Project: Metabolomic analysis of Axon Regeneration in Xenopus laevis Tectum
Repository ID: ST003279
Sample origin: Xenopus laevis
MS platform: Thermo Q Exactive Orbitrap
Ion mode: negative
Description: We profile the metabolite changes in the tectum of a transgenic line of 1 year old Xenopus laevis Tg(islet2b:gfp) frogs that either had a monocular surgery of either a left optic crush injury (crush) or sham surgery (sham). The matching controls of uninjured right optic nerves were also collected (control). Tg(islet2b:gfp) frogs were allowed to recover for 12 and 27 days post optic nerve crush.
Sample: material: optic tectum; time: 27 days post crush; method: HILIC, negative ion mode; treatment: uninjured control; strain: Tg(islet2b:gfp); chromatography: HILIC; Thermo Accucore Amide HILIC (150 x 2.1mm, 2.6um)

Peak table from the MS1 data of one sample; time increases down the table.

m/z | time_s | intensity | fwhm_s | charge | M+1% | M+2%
107.9926 | 8 | 1.5e4 | 5 | - | - | -
162.8382 | 13 | 1.7e5 | 6 | - | - | -
178.9766 | 13 | 7.3e4 | 9 | - | - | -
193.8150 | 13 | 5.2e4 | 8 | - | - | -
164.8353 | 13 | 4.7e4 | 7 | - | - | -
82.9706 | 13 | 4.3e4 | 6 | - | - | -
190.9279 | 13 | 3.6e4 | 4 | - | - | -
180.9724 | 13 | 3.4e4 | 4 | - | - | -
137.0081 | 13 | 3.3e4 | 4 | - | - | -
138.8591 | 13 | 3.3e4 | 7 | - | - | -
157.8715 | 13 | 3.1e4 | 7 | - | - | -
128.9585 | 13 | 2.8e4 | 4 | - | - | -
144.9225 | 13 | 2.4e4 | 5 | - | - | -
248.9605 | 13 | 2.4e4 | 4 | - | - | -
189.8574 | 13 | 2.1e4 | 6 | - | - | -
107.9926 | 13 | 2.0e4 | 9 | - | - | -
142.8957 | 13 | 1.7e4 | 12 | - | - | -
259.8163 | 13 | 1.4e4 | 6 | - | - | -
173.0843 | 13 | 1.0e4 | 8 | - | - | -
129.9747 | 13 | 1.0e4 | 5 | - | - | -
316.9479 | 13 | 8.7e3 | 6 | - | - | -
148.9516 | 14 | 8.9e3 | 10 | - | - | -
105.9592 | 15 | 2.5e4 | 12 | - | - | -
142.8956 | 16 | 1.9e4 | 4 | - | - | -
138.0046 | 16 | 1.8e4 | 7 | - | - | -
135.9699 | 16 | 1.3e4 | 8 | - | - | -
91.0025 | 17 | 2.3e5 | 6 | - | - | -
82.9706 | 20 | 4.3e4 | 12 | - | - | -
179.8632 | 20 | 9.5e3 | 34 | - | - | -
155.8732 | 21 | 1.0e5 | 12 | - | - | -
139.0010 | 21 | 6.9e4 | 6 | - | - | -
162.9815 | 21 | 6.0e4 | 10 | - | - | -
164.0040 | 21 | 3.1e4 | 18 | - | - | -
177.8648 | 21 | 2.9e4 | 14 | - | - | -
105.9592 | 21 | 2.5e4 | 9 | - | - | -
181.8602 | 21 | 8.1e3 | 7 | - | - | -
178.9766 | 22 | 5.2e4 | 7 | - | - | -
594.3224 | 22 | 9.5e3 | 30 | - | - | -
160.8412 | 24 | 2.2e5 | 8 | - | - | -
162.8382 | 24 | 2.1e5 | 6 | - | - | -
155.8733 | 24 | 1.1e5 | 5 | - | - | -
164.8353 | 24 | 6.4e4 | 4 | - | - | -
180.9724 | 24 | 4.3e4 | 4 | - | - | -
128.9585 | 24 | 3.5e4 | 4 | - | - | -
187.8604 | 24 | 3.5e4 | 7 | - | - | -
137.0082 | 24 | 3.1e4 | 4 | - | - | -
248.9605 | 24 | 2.9e4 | 4 | - | - | -
189.8575 | 24 | 2.4e4 | 4 | - | - | -
129.9748 | 24 | 1.5e4 | 4 | - | - | -
316.9482 | 24 | 1.2e4 | 4 | - | - | -
264.9347 | 24 | 9.2e3 | 7 | - | - | -
80.9735 | 25 | 1.2e5 | 5 | - | - | -
178.9766 | 28 | 8.1e4 | 7 | 1 | 3 | -
352.0728 | 28 | 2.3e4 | 5 | 1 | 14 | -
336.0780 | 28 | 1.5e4 | 26 | - | - | -
84.9894 | 28 | 8.7e3 | 10 | - | - | -
164.0040 | 29 | 3.0e4 | 5 | - | - | -
135.9700 | 29 | 1.4e4 | 10 | - | - | -
112.9820 | 30 | 8.0e3 | 8 | - | - | -
68.9944 | 32 | 3.7e4 | 15 | - | - | -
235.0835 | 33 | 2.5e5 | 4 | 1 | 10 | -
155.8733 | 33 | 2.4e5 | 6 | - | - | -
165.0004 | 33 | 2.2e5 | 21 | 1 | 3 | -
158.9902 | 33 | 1.8e5 | 14 | - | - | -
136.8610 | 33 | 1.3e5 | 9 | - | - | -
257.8193 | 33 | 1.1e5 | 4 | - | - | -
255.8222 | 33 | 1.0e5 | 4 | - | - | -
138.8592 | 33 | 9.3e4 | 8 | - | - | -
157.8715 | 33 | 8.0e4 | 8 | - | - | -
187.8604 | 33 | 7.6e4 | 4 | - | - | -
180.9724 | 33 | 6.7e4 | 4 | - | - | -
381.1604 | 33 | 6.5e4 | 4 | 1 | 19 | 27
221.8002 | 33 | 5.6e4 | 18 | - | - | -
441.6816 | 33 | 5.3e4 | 4 | - | - | -
164.0040 | 33 | 5.3e4 | 10 | 1 | 3 | 15
186.1031 | 33 | 5.3e4 | 4 | 1 | 10 | -
439.6845 | 33 | 5.1e4 | 4 | - | - | -
116.9274 | 33 | 5.0e4 | 4 | - | - | -
180.8990 | 33 | 4.9e4 | 4 | - | - | -
421.2270 | 33 | 4.8e4 | 25 | 1 | 22 | -
214.1346 | 33 | 4.8e4 | 4 | 1 | 13 | -
128.9585 | 33 | 4.7e4 | 4 | - | - | -
248.9606 | 33 | 4.7e4 | 4 | - | - | -
157.8703 | 33 | 4.6e4 | 9 | - | - | -
307.9609 | 33 | 4.5e4 | 4 | 1 | 13 | 34
305.9634 | 33 | 4.5e4 | 14 | - | - | -
386.0749 | 33 | 4.4e4 | 17 | 1 | 11 | -
189.8575 | 33 | 4.3e4 | 5 | - | - | -
148.0065 | 33 | 4.0e4 | 4 | - | - | -
256.0496 | 33 | 3.9e4 | 4 | 1 | 10 | 28
142.8957 | 33 | 3.9e4 | 17 | - | - | -
190.9999 | 33 | 3.9e4 | 18 | - | - | -
105.9592 | 33 | 3.8e4 | 18 | - | - | -
177.8648 | 33 | 3.8e4 | 9 | - | - | -
200.1188 | 33 | 3.6e4 | 9 | - | - | -
443.6786 | 33 | 3.4e4 | 4 | - | - | -
259.8165 | 33 | 3.3e4 | 4 | - | - | -
159.8686 | 33 | 3.2e4 | 8 | - | - | -
135.9700 | 33 | 2.8e4 | 4 | - | - | -
138.0046 | 33 | 2.7e4 | 15 | - | - | -
172.8671 | 33 | 2.6e4 | 7 | - | - | -
144.9908 | 33 | 2.3e4 | 23 | - | - | -
173.0843 | 33 | 2.3e4 | 4 | 1 | 11 | -
123.9010 | 33 | 2.3e4 | 20 | - | - | -
391.1892 | 33 | 2.2e4 | 23 | - | - | -
218.8169 | 33 | 2.2e4 | 5 | - | - | -
316.9481 | 33 | 2.1e4 | 4 | - | - | -
231.9315 | 33 | 2.0e4 | 4 | - | - | -
129.9748 | 33 | 1.9e4 | 4 | - | - | -
437.6876 | 33 | 1.9e4 | 4 | - | - | -
182.8961 | 33 | 1.7e4 | 4 | - | - | -
144.8939 | 33 | 1.7e4 | 23 | - | - | -
328.1281 | 33 | 1.7e4 | 24 | 1 | 20 | -
178.8147 | 33 | 1.6e4 | 8 | - | - | -
220.8140 | 33 | 1.6e4 | 8 | - | - | -
146.9377 | 33 | 1.5e4 | 4 | - | - | -
166.8324 | 33 | 1.5e4 | 4 | - | - | -
235.9260 | 33 | 1.4e4 | 4 | - | - | -
196.9465 | 33 | 1.4e4 | 4 | - | - | -
176.8167 | 33 | 1.4e4 | 4 | - | - | -
189.9310 | 33 | 1.4e4 | 4 | - | - | -
178.8797 | 33 | 1.4e4 | 17 | - | - | -
345.1835 | 33 | 1.4e4 | 4 | - | - | -
206.0124 | 33 | 1.3e4 | 13 | - | - | -
186.0014 | 33 | 1.3e4 | 4 | - | - | -
114.9887 | 33 | 1.3e4 | 15 | - | - | -
250.1117 | 33 | 1.2e4 | 4 | - | - | -
264.9346 | 33 | 1.2e4 | 4 | - | - | -
418.0811 | 33 | 1.2e4 | 9 | - | - | -
384.9358 | 33 | 1.1e4 | 4 | - | - | -
469.7125 | 33 | 1.0e4 | 4 | - | - | -
224.8033 | 33 | 1.0e4 | 9 | - | - | -
119.9458 | 33 | 1.0e4 | 5 | - | - | -
231.0708 | 33 | 1.0e4 | 4 | - | - | -
332.9223 | 33 | 9.8e3 | 4 | - | - | -
471.7095 | 33 | 9.6e3 | 5 | - | - | -
98.9056 | 33 | 9.2e3 | 27 | - | - | -
102.9556 | 33 | 9.1e3 | 10 | - | - | -
125.8992 | 33 | 9.0e3 | 20 | - | - | -
236.0958 | 33 | 9.0e3 | 18 | - | - | -
445.6756 | 33 | 9.0e3 | 7 | - | - | -
125.8980 | 33 | 8.9e3 | 4 | - | - | -
300.0967 | 33 | 8.8e3 | 29 | - | - | -
179.9021 | 33 | 8.7e3 | 4 | - | - | -
121.0033 | 33 | 8.7e3 | 12 | - | - | -
108.9344 | 33 | 8.6e3 | 4 | - | - | -
161.8491 | 33 | 8.6e3 | 4 | - | - | -
202.8020 | 33 | 8.5e3 | 4 | - | - | -
325.1846 | 33 | 8.5e3 | 4 | - | - | -
314.1125 | 33 | 8.2e3 | 18 | - | - | -
170.9434 | 33 | 8.1e3 | 4 | - | - | -
146.8909 | 33 | 8.0e3 | 15 | - | - | -
258.9161 | 33 | 8.0e3 | 4 | - | - | -
173.9255 | 33 | 7.9e3 | 4 | - | - | -
181.8368 | 33 | 7.9e3 | 4 | - | - | -
152.9246 | 33 | 7.8e3 | 15 | - | - | -
178.9766 | 34 | 1.0e5 | 7 | - | - | -
162.9815 | 34 | 8.3e4 | 17 | - | - | -
80.9735 | 34 | 6.0e4 | 7 | 1 | 4 | -
262.9761 | 36 | 1.1e4 | 19 | - | - | -
181.8603 | 36 | 9.4e3 | 15 | - | - | -
165.0004 | 37 | 1.2e5 | 8 | - | - | -
139.0010 | 37 | 6.4e4 | 24 | - | - | -
298.9431 | 37 | 2.3e4 | 17 | - | - | -
179.8616 | 37 | 1.8e4 | 17 | - | - | -
138.0046 | 37 | 1.5e4 | 15 | - | - | -
294.9823 | 37 | 9.2e3 | 14 | - | - | -
227.7935 | 37 | 7.8e3 | 19 | - | - | -
148.9516 | 38 | 9.8e3 | 19 | - | - | -
68.9944 | 39 | 2.9e4 | 14 | - | - | -
80.9736 | 42 | 2.5e5 | 5 | - | - | -
155.8733 | 42 | 1.3e5 | 9 | - | - | -
92.0058 | 42 | 1.2e5 | 4 | - | - | -
164.8353 | 42 | 1.1e5 | 8 | - | - | -
82.9706 | 42 | 8.6e4 | 14 | - | - | -
255.8221 | 42 | 6.3e4 | 6 | - | - | -
257.8192 | 42 | 5.7e4 | 7 | - | - | -
190.9278 | 42 | 5.5e4 | 4 | - | - | -
138.8591 | 42 | 5.4e4 | 7 | - | - | -
107.9927 | 42 | 4.2e4 | 5 | - | - | -
180.9724 | 42 | 4.2e4 | 4 | - | - | -
180.8990 | 42 | 3.2e4 | 8 | - | - | -
170.8701 | 42 | 3.2e4 | 8 | - | - | -
82.9528 | 42 | 3.2e4 | 4 | - | - | -
128.9585 | 42 | 3.2e4 | 4 | - | - | -
256.0495 | 42 | 2.0e4 | 4 | - | - | -
259.8164 | 42 | 1.9e4 | 6 | - | - | -
159.8686 | 42 | 1.7e4 | 8 | - | - | -
144.8926 | 42 | 1.2e4 | 23 | - | - | -
169.8343 | 42 | 1.1e4 | 7 | - | - | -
196.9465 | 42 | 1.1e4 | 4 | - | - | -
84.9499 | 42 | 9.9e3 | 5 | - | - | -
118.0134 | 42 | 9.1e3 | 5 | - | - | -
92.9268 | 42 | 8.4e3 | 4 | - | - | -
167.8359 | 45 | 2.3e4 | 13 | - | - | -
87.0022 | 45 | 1.2e4 | 4 | - | - | -
186.1030 | 46 | 1.4e4 | 5 | - | - | -
165.0004 | 47 | 1.0e5 | 9 | - | - | -
180.8990 | 47 | 2.0e4 | 3 | - | - | -
134.8651 | 49 | 6.2e4 | 7 | - | - | -
201.8015 | 50 | 2.6e5 | 14 | - | - | -
193.8150 | 50 | 1.3e5 | 14 | - | - | -
158.9902 | 50 | 5.8e4 | 4 | - | - | -
196.8108 | 50 | 4.4e4 | 15 | - | - | -
197.8026 | 50 | 2.2e4 | 6 | - | - | -
197.8036 | 50 | 2.0e4 | 6 | - | - | -
241.7578 | 50 | 8.5e3 | 8 | - | - | -
187.8605 | 51 | 5.9e4 | 5 | - | - | -
257.8193 | 51 | 4.3e4 | 13 | - | - | -
255.8221 | 51 | 4.2e4 | 9 | - | - | -
180.9724 | 51 | 3.8e4 | 4 | - | - | -
189.8575 | 51 | 3.6e4 | 5 | - | - | -
128.9585 | 51 | 2.3e4 | 3 | - | - | -
157.8716 | 51 | 2.2e4 | 5 | - | - | -
158.8458 | 51 | 2.1e4 | 9 | - | - | -
259.8164 | 51 | 1.7e4 | 13 | - | - | -
197.8130 | 51 | 1.4e4 | 8 | - | - | -
161.8416 | 51 | 1.1e4 | 6 | - | - | -
68.9944 | 51 | 1.1e4 | 8 | - | - | -
166.8324 | 51 | 1.1e4 | 10 | - | - | -
80.9736 | 52 | 2.1e5 | 5 | - | - | -
221.8003 | 52 | 1.5e5 | 4 | - | - | -
223.7984 | 52 | 1.4e5 | 4 | 1 | 4 | 56
218.0932 | 52 | 1.0e5 | 5 | - | - | -
190.9280 | 52 | 1.0e5 | 5 | 1 | 2 | 11
82.9707 | 52 | 8.4e4 | 4 | - | - | -
138.8592 | 52 | 6.2e4 | 4 | - | - | -
82.9529 | 52 | 5.8e4 | 6 | - | - | -
107.9927 | 52 | 5.4e4 | 4 | - | - | -
180.8991 | 52 | 5.1e4 | 5 | - | - | -
170.8701 | 52 | 3.8e4 | 5 | - | - | -
172.8672 | 52 | 2.5e4 | 5 | - | - | -
123.9010 | 52 | 2.4e4 | 5 | - | - | -
144.9225 | 52 | 2.1e4 | 4 | - | - | -
227.7938 | 52 | 1.9e4 | 4 | - | - | -
84.9499 | 52 | 1.8e4 | 5 | - | - | -
305.9635 | 52 | 1.8e4 | 4 | - | - | -
256.0496 | 52 | 1.6e4 | 5 | - | - | -
129.9748 | 52 | 1.6e4 | 5 | - | - | -
307.9610 | 52 | 1.5e4 | 4 | - | - | -
182.8961 | 52 | 1.4e4 | 6 | - | - | -
102.9557 | 52 | 1.3e4 | 5 | - | - | -
177.8648 | 52 | 1.3e4 | 6 | - | - | -
144.8940 | 52 | 1.2e4 | 5 | - | - | -
230.7661 | 52 | 9.7e3 | 5 | - | - | -
125.8992 | 52 | 9.1e3 | 5 | - | - | -
188.9327 | 52 | 9.0e3 | 6 | - | - | -
232.7639 | 52 | 8.9e3 | 4 | - | - | -
178.8148 | 52 | 8.7e3 | 6 | - | - | -
264.9347 | 52 | 8.7e3 | 6 | - | - | -
105.0182 | 52 | 8.4e3 | 3 | - | - | -
137.0082 | 53 | 5.2e4 | 5 | - | - | -
128.9586 | 53 | 3.8e4 | 3 | - | - | -
421.2270 | 53 | 3.7e4 | 5 | - | - | -
189.9311 | 53 | 2.3e4 | 4 | - | - | -
248.9605 | 53 | 2.3e4 | 6 | - | - | -
215.8682 | 53 | 2.1e4 | 5 | - | - | -
186.0014 | 53 | 2.0e4 | 5 | - | - | -
146.9377 | 53 | 1.9e4 | 6 | - | - | -
231.9315 | 53 | 1.5e4 | 5 | - | - | -
196.9466 | 53 | 1.3e4 | 5 | - | - | -
316.9481 | 53 | 1.2e4 | 5 | - | - | -
217.8653 | 53 | 1.2e4 | 7 | - | - | -
179.9021 | 53 | 1.2e4 | 8 | - | - | -
126.8800 | 53 | 1.0e4 | 6 | - | - | -
225.8971 | 53 | 8.3e3 | 5 | - | - | -
325.1845 | 53 | 8.2e3 | 7 | - | - | -
205.8392 | 54 | 2.2e5 | 10 | 1 | 1 | 90
209.8334 | 54 | 6.5e4 | 10 | - | - | -
173.9255 | 54 | 1.7e4 | 7 | - | - | -
203.8439 | 54 | 1.4e4 | 9 | - | - | -
161.8491 | 54 | 1.4e4 | 8 | - | - | -
157.8622 | 54 | 1.1e4 | 6 | - | - | -
219.8551 | 54 | 7.7e3 | 9 | - | - | -
115.9196 | 56 | 2.6e4 | 6 | - | - | -
189.9206 | 56 | 1.5e4 | 6 | - | - | -
132.9224 | 56 | 1.0e4 | 7 | - | - | -
117.9276 | 56 | 9.9e3 | 8 | - | - | -
116.9274 | 57 | 7.9e4 | 6 | - | - | -
439.6844 | 57 | 1.7e4 | 4 | - | - | -
441.6815 | 57 | 1.5e4 | 4 | - | - | -
163.8461 | 57 | 1.1e4 | 12 | - | - | -
443.6784 | 57 | 1.1e4 | 3 | - | - | -
145.9227 | 57 | 1.0e4 | 9 | - | - | -
437.6876 | 57 | 8.2e3 | 4 | - | - | -
221.8522 | 57 | 7.8e3 | 7 | - | - | -
162.9815 | 58 | 2.5e5 | 4 | 1 | 3 | -
178.9766 | 58 | 1.1e5 | 4 | - | - | -
221.8002 | 58 | 5.2e4 | 4 | - | - | -
223.7984 | 58 | 4.8e4 | 5 | - | - | -
262.9761 | 58 | 4.7e4 | 4 | - | - | -
225.7955 | 58 | 3.4e4 | 4 | - | - | -
336.0780 | 58 | 2.8e4 | 4 | - | - | -
155.8732 | 58 | 2.2e4 | 4 | - | - | -
82.9528 | 58 | 2.2e4 | 3 | - | - | -
208.9874 | 58 | 2.1e4 | 4 | - | - | -
352.0728 | 58 | 1.8e4 | 4 | - | - | -
362.9698 | 58 | 1.2e4 | 5 | - | - | -
224.9825 | 58 | 1.1e4 | 4 | - | - | -
138.0045 | 58 | 7.6e3 | 4 | - | - | -
144.9908 | 59 | 2.7e4 | 5 | - | - | -
134.8936 | 60 | 1.6e5 | 4 | - | - | -
136.8907 | 60 | 5.1e4 | 5 | - | - | -
190.9998 | 60 | 1.8e4 | 4 | - | - | -
135.8937 | 60 | 1.8e4 | 5 | - | - | -
155.8648 | 60 | 8.0e3 | 13 | - | - | -
80.9736 | 61 | 2.4e5 | 5 | - | - | -
150.8886 | 61 | 1.7e4 | 8 | - | - | -
178.9766 | 62 | 2.2e5 | 3 | 1 | 3 | -
212.9788 | 62 | 1.1e5 | 16 | 1 | 4 | -
82.9706 | 62 | 9.2e4 | 9 | - | - | -
352.0729 | 62 | 7.6e4 | 4 | - | - | -
235.9260 | 62 | 2.6e4 | 9 | - | - | -
194.9881 | 62 | 2.4e4 | 10 | - | - | -
148.9516 | 62 | 2.1e4 | 5 | - | - | -
84.9894 | 62 | 1.8e4 | 4 | - | - | -
258.9848 | 62 | 1.2e4 | 15 | - | - | -
248.9732 | 62 | 7.8e3 | 4 | - | - | -
162.9816 | 63 | 2.1e5 | 7 | 1 | 3 | -
336.0780 | 63 | 5.8e4 | 6 | 1 | 15 | -
138.8590 | 63 | 3.8e4 | 5 | - | - | -
221.8002 | 63 | 3.3e4 | 5 | - | - | -
223.7982 | 63 | 2.8e4 | 5 | - | - | -
262.9761 | 63 | 2.7e4 | 5 | - | - | -
273.8274 | 63 | 1.8e4 | 9 | - | - | -
224.9825 | 63 | 1.8e4 | 4 | - | - | -
225.7954 | 63 | 1.5e4 | 4 | - | - | -
172.0825 | 63 | 1.1e4 | 12 | - | - | -
436.0716 | 63 | 1.0e4 | 5 | - | - | -
418.0811 | 63 | 9.0e3 | 10 | - | - | -
136.8619 | 65 | 2.5e5 | 4 | - | - | -
80.9736 | 65 | 1.8e5 | 6 | - | - | -
136.8609 | 65 | 9.8e4 | 4 | - | - | -
265.1480 | 65 | 4.5e4 | 4 | - | - | -
82.9528 | 65 | 3.5e4 | 5 | - | - | -
413.6501 | 65 | 2.8e4 | 7 | - | - | -
157.8716 | 65 | 2.7e4 | 7 | - | - | -
177.8648 | 65 | 1.4e4 | 10 | - | - | -
142.8957 | 65 | 1.2e4 | 8 | - | - | -
179.8618 | 65 | 7.7e3 | 8 | - | - | -
186.1031 | 66 | 9.3e4 | 4 | - | - | -
155.8733 | 66 | 8.4e4 | 8 | - | - | -
218.8168 | 66 | 5.3e4 | 7 | - | - | -
220.8140 | 66 | 5.2e4 | 7 | - | - | -
173.0844 | 66 | 4.2e4 | 9 | - | - | -
256.0496 | 66 | 3.5e4 | 9 | - | - | -
190.9279 | 66 | 3.0e4 | 7 | - | - | -
138.0046 | 66 | 2.7e4 | 6 | - | - | -
411.6531 | 66 | 2.3e4 | 6 | - | - | -
174.0940 | 66 | 2.1e4 | 6 | - | - | -
222.8111 | 66 | 2.0e4 | 4 | - | - | -
172.0908 | 66 | 2.0e4 | 7 | - | - | -
186.0014 | 66 | 1.9e4 | 8 | - | - | -
222.8296 | 66 | 1.7e4 | 7 | - | - | -
415.6471 | 66 | 1.6e4 | 5 | - | - | -
156.0558 | 66 | 1.6e4 | 7 | - | - | -
157.8702 | 66 | 1.6e4 | 7 | - | - | -
215.1380 | 66 | 1.5e4 | 8 | - | - | -
181.8368 | 66 | 1.4e4 | 4 | - | - | -
441.6816 | 66 | 1.3e4 | 5 | - | - | -
159.8686 | 66 | 1.3e4 | 7 | - | - | -
201.1223 | 66 | 1.3e4 | 15 | - | - | -
439.6844 | 66 | 1.1e4 | 5 | - | - | -
409.6561 | 66 | 1.1e4 | 6 | - | - | -
288.0881 | 66 | 9.3e3 | 8 | - | - | -
417.6442 | 66 | 8.1e3 | 6 | - | - | -
339.2331 | 66 | 7.8e3 | 17 | - | - | -
135.9699 | 67 | 3.8e4 | 6 | - | - | -
195.8035 | 67 | 1.5e4 | 16 | - | - | -
246.1248 | 67 | 1.1e4 | 15 | - | - | -
87.7217 | 67 | 1.0e4 | 13 | - | - | -
789.4897 | 67 | 7.8e3 | 5 | - | - | -
195.8056 | 68 | 6.5e4 | 13 | - | - | -
197.8130 | 68 | 5.5e4 | 6 | - | - | -
195.8045 | 68 | 2.9e4 | 13 | - | - | -
197.8144 | 68 | 1.9e4 | 9 | - | - | -
309.1016 | 68 | 1.1e4 | 16 | - | - | -
136.8621 | 69 | 2.6e5 | 9 | - | - | -
196.8109 | 69 | 2.1e5 | 7 | 1 | 8 | -
164.8353 | 69 | 1.6e5 | 6 | - | - | -
92.0058 | 69 | 1.2e5 | 4 | - | - | -
197.8026 | 69 | 8.3e4 | 7 | - | - | -
107.9927 | 69 | 4.5e4 | 6 | - | - | -
199.7995 | 69 | 3.8e4 | 6 | - | - | -
187.8605 | 69 | 3.8e4 | 7 | - | - | -
137.0081 | 69 | 3.7e4 | 3 | - | - | -
498.2801 | 69 | 3.2e4 | 15 | 1 | 40 | -
158.8458 | 69 | 3.1e4 | 6 | - | - | -
197.8008 | 69 | 3.0e4 | 5 | - | - | -
438.2435 | 69 | 3.0e4 | 9 | 1 | 19 | -
231.9315 | 69 | 2.9e4 | 6 | - | - | -
128.9585 | 69 | 2.8e4 | 4 | - | - | -
203.8440 | 69 | 2.5e4 | 8 | - | - | -
116.9274 | 69 | 2.5e4 | 6 | - | - | -
102.9555 | 69 | 2.3e4 | 3 | - | - | -
199.8092 | 69 | 2.3e4 | 13 | - | - | -
189.8575 | 69 | 1.9e4 | 7 | - | - | -
195.8172 | 69 | 1.6e4 | 16 | - | - | -
461.1943 | 69 | 1.5e4 | 9 | - | - | -
219.8551 | 69 | 1.5e4 | 8 | - | - | -
